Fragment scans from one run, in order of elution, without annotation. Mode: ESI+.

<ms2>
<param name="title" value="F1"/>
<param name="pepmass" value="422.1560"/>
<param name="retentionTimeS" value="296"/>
<Mz>207.0660 149.0239 208.0685 150.0284 112.1108 377.1882</Mz>
<RelativeIntensity>100.0 81.8 11.2 8.1 6.4 3.3</RelativeIntensity>
</ms2>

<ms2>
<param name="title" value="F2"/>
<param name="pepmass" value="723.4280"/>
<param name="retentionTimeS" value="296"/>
<Mz>133.0864 89.0600 177.1132 723.4362 221.1417 175.0996 87.0442 131.0695</Mz>
<RelativeIntensity>100.0 41.3 25.4 8.7 8.4 7.2 4.3 4.0</RelativeIntensity>
</ms2>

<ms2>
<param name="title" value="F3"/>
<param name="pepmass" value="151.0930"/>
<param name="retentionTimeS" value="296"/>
<Mz>69.0451 83.0900 107.0694 126.0497 68.0504 107.0352 102.0455 135.0282 102.0514 95.0249 109.0500 76.0296 97.0796 55.0545 79.0546 91.0476 109.0639 133.0500</Mz>
<RelativeIntensity>100.0 21.9 9.6 8.1 8.0 7.6 7.5 7.2 6.0 5.4 4.8 4.6 4.2 4.0 4.0 4.0 3.8 3.6</RelativeIntensity>
</ms2>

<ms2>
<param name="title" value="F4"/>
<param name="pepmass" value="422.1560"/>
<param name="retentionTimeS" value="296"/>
<Mz>207.0662 149.0238 112.1142 150.0286 377.1842 208.0660 208.0750 230.0535 229.0516</Mz>
<RelativeIntensity>100.0 72.7 17.3 8.4 7.0 7.0 6.9 5.7 4.8</RelativeIntensity>
</ms2>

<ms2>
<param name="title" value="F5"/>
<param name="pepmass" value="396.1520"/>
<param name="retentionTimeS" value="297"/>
<Mz>105.0342 263.1187 130.0657 146.0611 201.0993 305.1616 175.1180 159.0990 118.0655 158.0932 112.1123 320.1734 264.1231 106.0368 146.0690 77.0389 136.0768 245.1070 70.0654 165.0601</Mz>
<RelativeIntensity>100.0 53.9 37.7 24.5 19.1 16.4 13.5 11.8 7.8 7.8 7.7 7.0 6.9 6.4 6.2 5.3 4.2 3.3 3.3 3.3</RelativeIntensity>
</ms2>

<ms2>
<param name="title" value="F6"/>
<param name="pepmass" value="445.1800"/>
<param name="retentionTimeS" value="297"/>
<Mz>333.0797 334.0840</Mz>
<RelativeIntensity>100.0 7.1</RelativeIntensity>
</ms2>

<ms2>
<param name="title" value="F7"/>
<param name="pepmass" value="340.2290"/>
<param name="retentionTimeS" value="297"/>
<Mz>114.0933 112.1133 213.1969 196.1687 182.1526 100.1111 258.1522 227.1771 340.2337 155.1295 96.0826 113.1162 182.1651 326.2886 210.1466 148.1211 210.1542 128.0648 220.1822 259.1325 209.1638 128.0721 230.2249 259.1466 94.0681 240.1056 228.1562 98.0942 277.2303 226.1921 282.0935 323.2399 97.0627 107.0900 223.1574 322.2456</Mz>
<RelativeIntensity>100.0 71.4 47.2 33.0 30.7 24.6 20.6 20.5 19.4 18.8 17.8 17.2 14.7 14.6 14.0 13.2 13.2 12.2 11.0 10.7 10.6 10.5 10.4 9.7 9.2 9.2 8.9 8.7 8.7 8.6 8.4 8.2 7.9 7.9 7.7 7.7</RelativeIntensity>
</ms2>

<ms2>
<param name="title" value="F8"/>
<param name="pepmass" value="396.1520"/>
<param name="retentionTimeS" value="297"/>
<Mz>105.0339 263.1189 130.0648 146.0619 201.0990 305.1606 175.1197 112.1124 264.1224 118.0661 159.0968 320.1723 77.0396 136.0758 106.0404 305.1747 158.0982 245.1091 314.1459 114.0911 70.0658 165.0530 131.0728 389.1954 306.1673 202.1061 112.0862 276.1905</Mz>
<RelativeIntensity>100.0 61.5 39.0 23.3 18.8 14.1 13.9 13.1 12.4 11.7 9.5 8.8 7.8 6.1 6.0 5.1 4.1 4.0 3.9 3.9 3.8 3.8 3.5 3.5 3.3 3.2 3.2 3.1</RelativeIntensity>
</ms2>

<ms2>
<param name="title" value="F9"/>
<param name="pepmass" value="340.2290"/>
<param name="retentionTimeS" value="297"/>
<Mz>114.0906 112.1140 100.1130 182.1561 114.0976 213.1947 112.1089 196.1684 155.1306 209.1680 197.1767 228.1572 322.2400 213.2059 113.1150 230.2267 340.2288 242.1400 148.1237 83.0871 210.1529 220.1882 240.1377 259.1447 226.1937 155.1410 210.1702 96.0799 239.1875 242.1709 105.0690 127.0898 159.0801 182.1445 117.1389 227.2003</Mz>
<RelativeIntensity>100.0 91.4 82.0 44.3 43.2 41.0 38.3 30.5 30.0 29.1 27.1 22.6 21.3 20.7 20.0 17.5 17.3 16.5 16.3 15.9 15.9 15.0 14.7 14.3 13.7 13.6 13.5 13.1 12.4 12.0 11.7 11.5 10.9 10.8 10.6 10.3</RelativeIntensity>
</ms2>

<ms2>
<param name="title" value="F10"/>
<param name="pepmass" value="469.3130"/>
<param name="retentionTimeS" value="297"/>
<Mz>114.0924 268.2179 324.7574 228.1605 210.1469 209.1659 227.1794 322.2535 210.1585 341.2452 325.2558 276.7284 439.3673 436.3204 323.2433 326.2811 435.3395 268.7165 196.1683 220.1871 398.2184 333.2674 213.1971 131.1171 112.1114 112.1171 340.2560 100.1122 453.3383 309.2572 155.1303 245.1862 275.2086 128.0713 331.7445 229.1697</Mz>
<RelativeIntensity>100.0 38.4 26.2 23.8 17.8 15.4 14.7 14.0 12.5 12.4 10.8 10.6 10.3 9.5 9.3 8.5 8.4 8.3 8.2 8.2 7.1 7.1 6.0 5.0 5.0 4.9 4.5 4.3 4.0 3.9 3.7 3.7 3.7 3.7 3.6 3.5</RelativeIntensity>
</ms2>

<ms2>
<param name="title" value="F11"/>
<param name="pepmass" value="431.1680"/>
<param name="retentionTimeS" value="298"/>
<Mz>356.1503 203.0784 135.0806 357.1555 146.0463 310.1415 76.0528 114.0927 112.0497</Mz>
<RelativeIntensity>100.0 33.1 27.8 20.5 7.7 5.8 5.8 3.7 3.5</RelativeIntensity>
</ms2>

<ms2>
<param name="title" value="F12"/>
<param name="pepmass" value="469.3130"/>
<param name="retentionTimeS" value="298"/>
<Mz>114.0913 210.1497 268.2145 228.1606 324.7552 227.1751 341.2474 268.7161 439.3638 325.2582 436.3222 275.2066 340.2601 209.1672 398.2199 196.1685 112.1128 435.3339 212.1729 323.2321 326.2806 322.2458 213.1975 276.7283 100.1167 211.1545 155.1305 244.2023 342.2502 148.1229 337.2094 226.1938 336.2359 309.2581 128.0697 453.3476</Mz>
<RelativeIntensity>100.0 41.8 41.0 27.0 21.7 19.3 18.1 14.5 13.9 13.8 13.3 12.8 12.3 11.9 10.8 10.5 9.8 9.4 8.5 8.5 8.4 7.8 7.8 7.3 6.7 6.7 6.3 6.0 5.9 5.7 5.4 5.4 5.3 5.2 5.1 5.0</RelativeIntensity>
</ms2>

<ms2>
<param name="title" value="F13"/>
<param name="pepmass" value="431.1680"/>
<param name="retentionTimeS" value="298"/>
<Mz>356.1506 135.0822 203.0782 357.1540 112.0503 114.0927 146.0442 310.1502 112.1164 413.2534 112.1095 129.0777 76.0491</Mz>
<RelativeIntensity>100.0 29.5 27.5 14.6 9.0 7.1 6.4 5.2 5.0 4.3 4.0 3.7 3.4</RelativeIntensity>
</ms2>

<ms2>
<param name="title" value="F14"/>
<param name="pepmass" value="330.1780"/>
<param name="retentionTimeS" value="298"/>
<Mz>135.0810 102.0914 267.1383 107.0502 84.0811 136.0882 112.1148 58.0645</Mz>
<RelativeIntensity>100.0 42.5 20.8 17.6 14.5 5.1 3.5 3.3</RelativeIntensity>
</ms2>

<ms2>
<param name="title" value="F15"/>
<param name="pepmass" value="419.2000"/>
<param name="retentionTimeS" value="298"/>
<Mz>361.1848 114.0929 259.1163 229.0480 317.1603 112.1137 303.1451 207.0660 303.1764 289.1688 362.1873 149.0224 215.0945 348.2125 303.1899 320.1562 402.2522 227.1258 333.2809 149.0315</Mz>
<RelativeIntensity>100.0 22.1 21.7 19.6 18.0 17.5 17.2 15.8 13.6 13.2 10.3 10.0 8.7 7.7 6.8 6.1 5.2 4.9 4.7 4.7</RelativeIntensity>
</ms2>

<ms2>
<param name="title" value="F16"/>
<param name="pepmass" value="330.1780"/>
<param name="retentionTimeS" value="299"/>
<Mz>135.0809 102.0921 267.1384 107.0512 84.0815 136.0841 58.0659 241.1224</Mz>
<RelativeIntensity>100.0 45.5 24.9 19.2 14.5 7.5 3.9 3.5</RelativeIntensity>
</ms2>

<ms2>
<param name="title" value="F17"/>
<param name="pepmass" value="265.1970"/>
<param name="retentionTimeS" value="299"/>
<Mz>183.1496 100.1132 112.1115 149.0221 166.1252 83.0587 83.0865 121.0273 83.0640 98.0981 84.0437 101.0721 165.1440 148.1163 156.1401 165.1337 184.1576 84.0489 207.0773 121.0347 156.1309 105.0663 166.0113 167.1249 83.0937 150.0278 119.0887 150.1223 130.0668 125.1057 117.0697 166.1512 101.1147 81.0685 185.0843 74.0612</Mz>
<RelativeIntensity>100.0 88.3 70.6 51.6 24.6 23.7 23.2 20.1 17.2 15.8 14.6 13.6 12.6 10.9 8.7 8.7 8.2 7.1 6.4 6.2 5.5 5.2 5.1 4.8 4.4 4.4 4.1 4.0 3.9 3.8 3.8 3.7 3.5 3.3 3.1 3.1</RelativeIntensity>
</ms2>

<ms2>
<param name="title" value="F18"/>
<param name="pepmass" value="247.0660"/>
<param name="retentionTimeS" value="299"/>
<Mz>188.0832 187.0761 159.0802 121.0289 145.0662 144.0581 141.0717 173.0594 131.0854 215.0733 189.0554 115.0589 116.0623 148.1134 147.0822 189.0861 160.0860 146.0674 129.0688 127.0568 191.1144 161.0609 91.0545 117.0721 177.0955 107.0500</Mz>
<RelativeIntensity>100.0 52.0 49.1 28.9 28.0 27.5 24.1 19.2 18.1 14.2 13.5 9.1 8.3 7.7 7.4 7.4 6.1 5.6 5.5 4.9 4.8 4.2 4.0 3.5 3.2 3.1</RelativeIntensity>
</ms2>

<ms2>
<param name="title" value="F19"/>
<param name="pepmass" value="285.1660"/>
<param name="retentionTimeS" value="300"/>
<Mz>109.0765 191.1557 203.1191 270.0512</Mz>
<RelativeIntensity>100.0 17.7 11.9 3.2</RelativeIntensity>
</ms2>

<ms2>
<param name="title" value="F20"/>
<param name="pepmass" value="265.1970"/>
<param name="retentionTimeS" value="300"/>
<Mz>183.1507 100.1136 149.0245 112.1137 83.0854 166.1277 98.0982 83.0581 84.0435 83.0646 121.0287 156.1385 207.0694 84.0501 165.1415 150.0302 148.1180 166.1190 185.0891 148.1072 135.1277 93.0752 123.0924 167.1312 72.8850 229.0555 148.0040 113.1146 134.0977 184.1579 101.1154 168.1484 113.1198 147.9957 77.0431 168.1413</Mz>
<RelativeIntensity>100.0 84.4 81.2 66.3 35.8 29.5 21.7 21.6 19.7 18.9 17.7 16.1 14.6 14.2 12.4 11.3 11.2 10.0 8.7 6.8 6.7 6.7 6.7 6.1 5.4 5.4 5.4 5.2 5.2 4.9 4.9 4.8 4.4 4.3 4.2 4.0</RelativeIntensity>
</ms2>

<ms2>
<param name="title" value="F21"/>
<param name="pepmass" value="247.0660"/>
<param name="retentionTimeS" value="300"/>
<Mz>188.0822 159.0809 187.0763 145.0656 188.0912 141.0693 144.0575 173.0639 121.0260 131.0881 121.0346 189.0586 160.0880 148.1120 215.0729 189.0497 115.0546 189.0878 91.0562 142.0738 147.0846 97.0672 125.0607 165.0641 117.0719 146.0746 131.0490 92.0593 119.0577 116.0639 129.0668 107.0528 219.0997 137.0635 191.1030 157.1055</Mz>
<RelativeIntensity>100.0 95.8 75.1 63.6 50.3 44.7 33.5 32.7 27.7 26.9 25.5 22.4 21.3 15.6 15.1 15.0 12.8 10.8 10.2 9.9 9.5 8.1 7.7 7.0 6.2 5.9 5.5 5.3 4.9 4.9 4.7 4.7 4.6 4.5 4.3 4.0</RelativeIntensity>
</ms2>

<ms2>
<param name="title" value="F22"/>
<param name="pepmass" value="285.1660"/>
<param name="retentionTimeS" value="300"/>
<Mz>109.0764 191.1553 203.1197 110.0795 270.0553</Mz>
<RelativeIntensity>100.0 20.2 13.8 4.6 4.2</RelativeIntensity>
</ms2>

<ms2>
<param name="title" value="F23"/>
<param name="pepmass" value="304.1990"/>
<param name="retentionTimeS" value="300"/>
<Mz>222.1527 204.1387 223.1499 205.1408</Mz>
<RelativeIntensity>100.0 78.7 12.6 8.4</RelativeIntensity>
</ms2>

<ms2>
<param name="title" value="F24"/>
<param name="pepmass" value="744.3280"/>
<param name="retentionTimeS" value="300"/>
<Mz>726.3250 727.3281 156.0772 744.3359 376.1627 708.3143</Mz>
<RelativeIntensity>100.0 46.9 13.8 13.3 8.6 3.0</RelativeIntensity>
</ms2>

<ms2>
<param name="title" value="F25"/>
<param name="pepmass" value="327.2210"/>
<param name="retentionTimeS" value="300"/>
<Mz>114.0919 155.1290 100.1115 196.1701 213.1961 170.1578 166.1234 210.1478 121.1039 112.1166 182.1543 96.0799 115.0944 246.1493 226.1934 112.1100 327.2205 245.1325 227.1777 239.1779</Mz>
<RelativeIntensity>100.0 13.4 12.9 12.1 7.7 5.6 5.3 5.1 4.9 4.8 4.8 4.5 4.3 4.2 4.0 4.0 3.7 3.7 3.4 3.1</RelativeIntensity>
</ms2>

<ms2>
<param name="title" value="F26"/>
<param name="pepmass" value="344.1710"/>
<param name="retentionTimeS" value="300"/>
<Mz>135.0810 107.0498 267.1413 287.1476 302.1791 116.0753 136.0869 241.1295 215.1283 302.1674</Mz>
<RelativeIntensity>100.0 12.1 9.5 8.6 6.7 6.3 5.1 4.1 4.1 3.6</RelativeIntensity>
</ms2>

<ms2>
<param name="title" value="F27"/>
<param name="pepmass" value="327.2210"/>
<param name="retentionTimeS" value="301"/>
<Mz>114.0919 155.1315 170.1549 196.1689 100.1132 112.1140 115.0956 213.1973 138.1283 210.1504 166.1241 135.0814 227.1795 246.1586 155.1242 96.0806 83.0855 245.1264 229.1238 246.1453</Mz>
<RelativeIntensity>100.0 15.4 12.9 12.3 12.2 9.0 8.3 7.9 6.4 6.0 5.5 5.3 4.2 3.9 3.7 3.6 3.5 3.5 3.4 3.2</RelativeIntensity>
</ms2>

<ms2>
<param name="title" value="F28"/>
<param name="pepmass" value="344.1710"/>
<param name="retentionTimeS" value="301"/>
<Mz>135.0816 302.1760 107.0490 267.1405 287.1505 100.0884 112.1127 241.1206 136.0852 114.0930</Mz>
<RelativeIntensity>100.0 10.0 7.5 7.2 7.0 4.6 4.5 4.2 3.6 3.2</RelativeIntensity>
</ms2>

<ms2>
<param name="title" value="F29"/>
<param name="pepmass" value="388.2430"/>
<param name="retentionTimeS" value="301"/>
<Mz>193.1336 126.1284 205.1343 112.1128 114.0910 152.1441 248.1411 135.0820 388.2444 195.1504 100.1135 210.1523 148.1215 331.1730 371.1805 164.1083 345.2002 213.1984 110.1014 330.2165 127.1305 303.1499 110.0940 136.0832 194.1333 328.1747 227.1762 196.1707 289.1970 206.1466 326.2811 268.2128 248.1307 155.1307 273.2045 209.1699</Mz>
<RelativeIntensity>100.0 81.7 78.4 77.5 33.8 20.6 18.6 16.9 14.8 14.5 9.5 9.2 7.9 7.0 6.9 6.5 6.4 6.2 6.1 6.0 5.7 5.6 5.6 5.5 5.4 5.2 5.1 5.0 4.8 4.8 4.7 4.6 4.6 4.4 3.9 3.8</RelativeIntensity>
</ms2>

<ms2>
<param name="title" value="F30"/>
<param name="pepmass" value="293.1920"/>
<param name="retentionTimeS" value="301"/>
<Mz>211.1446 129.0660 83.0608 212.1470 193.1340 165.1396</Mz>
<RelativeIntensity>100.0 47.5 13.0 8.5 7.3 4.9</RelativeIntensity>
</ms2>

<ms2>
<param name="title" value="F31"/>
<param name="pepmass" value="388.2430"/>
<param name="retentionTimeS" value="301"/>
<Mz>193.1327 126.1289 114.0931 112.1129 205.1349 193.1445 135.0801 152.1434 209.1666 148.1217 194.1388 100.1151 155.1305 388.2423 195.1498 248.1405 323.2328 227.1769 136.0836 210.1485 273.2001 164.1046 345.2000 303.1414 110.0996 196.1709 331.1765 220.1837 271.1519 307.2025 371.2486 306.1770 289.1607 228.1685 182.1553 306.1636</Mz>
<RelativeIntensity>100.0 98.1 95.7 89.7 80.3 34.9 30.2 20.0 19.3 18.3 17.3 17.2 15.6 15.6 15.2 13.1 12.4 12.1 11.5 11.1 10.5 10.2 9.9 9.6 9.4 9.2 8.6 7.9 7.8 7.3 7.2 7.1 7.0 7.0 6.9 6.7</RelativeIntensity>
</ms2>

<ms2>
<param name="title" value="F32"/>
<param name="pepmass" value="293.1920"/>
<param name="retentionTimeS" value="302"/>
<Mz>211.1447 129.0664 83.0609 212.1473 165.1391 193.1326</Mz>
<RelativeIntensity>100.0 46.4 12.3 8.6 5.4 3.9</RelativeIntensity>
</ms2>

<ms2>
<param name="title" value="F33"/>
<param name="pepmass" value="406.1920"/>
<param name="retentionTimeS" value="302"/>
<Mz>112.1119 325.1293 114.0944</Mz>
<RelativeIntensity>100.0 74.4 60.9</RelativeIntensity>
</ms2>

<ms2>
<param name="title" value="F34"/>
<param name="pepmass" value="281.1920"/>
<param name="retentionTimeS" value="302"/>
<Mz>199.1445 117.0662 99.0558 172.1362 200.1492 72.0443 139.1236 90.0567 98.0967</Mz>
<RelativeIntensity>100.0 43.9 19.5 8.0 7.6 5.3 5.3 4.3 3.4</RelativeIntensity>
</ms2>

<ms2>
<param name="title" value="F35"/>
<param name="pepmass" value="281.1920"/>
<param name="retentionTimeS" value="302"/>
<Mz>199.1447 117.0665 99.0567 172.1355 200.1477 139.1229 72.0455 90.0545</Mz>
<RelativeIntensity>100.0 45.2 15.2 9.3 8.8 6.2 5.4 4.2</RelativeIntensity>
</ms2>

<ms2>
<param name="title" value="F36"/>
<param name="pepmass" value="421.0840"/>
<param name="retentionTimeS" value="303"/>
<Mz>229.0478 207.0657 149.0238 171.0058 230.0518 208.0701</Mz>
<RelativeIntensity>100.0 53.7 38.0 16.4 8.9 3.9</RelativeIntensity>
</ms2>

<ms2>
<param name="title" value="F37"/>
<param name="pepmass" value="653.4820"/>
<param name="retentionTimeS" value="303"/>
<Mz>636.4723 637.4727 635.4858 523.3890 413.3509 227.1770 526.4336 509.4032 410.3008 228.1638 210.1501 114.0958 396.3250 618.4558 340.2628 510.4079 114.0882 354.2431 392.2923 509.4255 619.4565 300.2702 266.2179 527.4375</Mz>
<RelativeIntensity>100.0 31.7 29.3 23.4 13.2 13.1 13.0 12.3 10.8 8.8 7.6 6.9 6.3 5.8 5.5 5.5 5.3 4.8 4.7 3.9 3.8 3.8 3.6 3.4</RelativeIntensity>
</ms2>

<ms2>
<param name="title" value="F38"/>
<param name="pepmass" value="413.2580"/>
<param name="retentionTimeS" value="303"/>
<Mz>114.0918 210.1494 228.1620 155.1312 196.1698 413.2527 268.2148 326.2809 213.1976 100.1117 112.1123 220.1804 309.2580 209.1707 268.7134 148.1265 341.2420 227.1773 322.2482 332.1623 223.1501 205.1658 323.2281 182.1504 132.1011 148.1185 115.0963 96.0810 100.1190</Mz>
<RelativeIntensity>100.0 23.9 16.8 15.9 12.3 11.4 10.7 10.7 10.0 8.0 7.2 5.9 5.9 5.6 5.3 5.3 4.6 4.5 4.3 3.8 3.8 3.8 3.7 3.6 3.5 3.5 3.4 3.4 3.3</RelativeIntensity>
</ms2>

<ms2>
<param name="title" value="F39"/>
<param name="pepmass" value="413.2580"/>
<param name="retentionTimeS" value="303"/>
<Mz>114.0912 210.1502 196.1709 228.1611 155.1328 268.2125 326.2794 209.1657 413.2627 112.1105 213.1999 100.1120 322.2507 227.1813 220.1850 115.0940 128.0734 182.1529 309.2506 148.1228 326.2969 323.2423 327.2815 112.1183 341.2613 230.2216 340.2617 111.0443 205.1670 135.0883 268.7244 115.1002 268.7108 213.1817 155.1180 212.1703</Mz>
<RelativeIntensity>100.0 29.3 19.4 18.2 16.1 15.3 13.8 12.1 10.6 10.5 10.1 7.9 7.7 6.9 6.9 5.9 5.6 5.5 5.4 5.2 5.1 4.4 4.3 4.0 3.9 3.9 3.7 3.7 3.6 3.6 3.5 3.3 3.3 3.2 3.1 3.1</RelativeIntensity>
</ms2>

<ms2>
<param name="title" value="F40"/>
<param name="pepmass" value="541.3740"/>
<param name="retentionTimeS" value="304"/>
<Mz>341.2441 228.1611 114.0913 523.3866 342.2478 410.3025 358.2735 227.1748 524.3676 340.2614 245.1850 184.1331 279.2060 524.3946 229.1630 323.2331 322.2484 210.1526 227.1830 209.1629 184.1435 112.1109 210.1434 209.1709</Mz>
<RelativeIntensity>100.0 61.0 37.8 18.0 13.1 12.2 12.1 12.0 11.7 9.8 9.7 9.6 8.5 6.5 5.5 5.0 4.7 4.6 4.4 4.1 3.6 3.5 3.3 3.3</RelativeIntensity>
</ms2>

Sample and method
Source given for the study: cover crops
Preparation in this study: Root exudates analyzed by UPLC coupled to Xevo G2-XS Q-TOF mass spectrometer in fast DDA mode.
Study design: Root exudates of about 19 cover crop species were profiled by untapped LC-MS/MS in data-dependent acquisition mode. Each species has about three replicates, alongside pooled QC and blank samples. The design supports comparing exudate profiles between species.
Material: root exudate
Data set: CoverCrop RootExudates LCMS/MS DDA
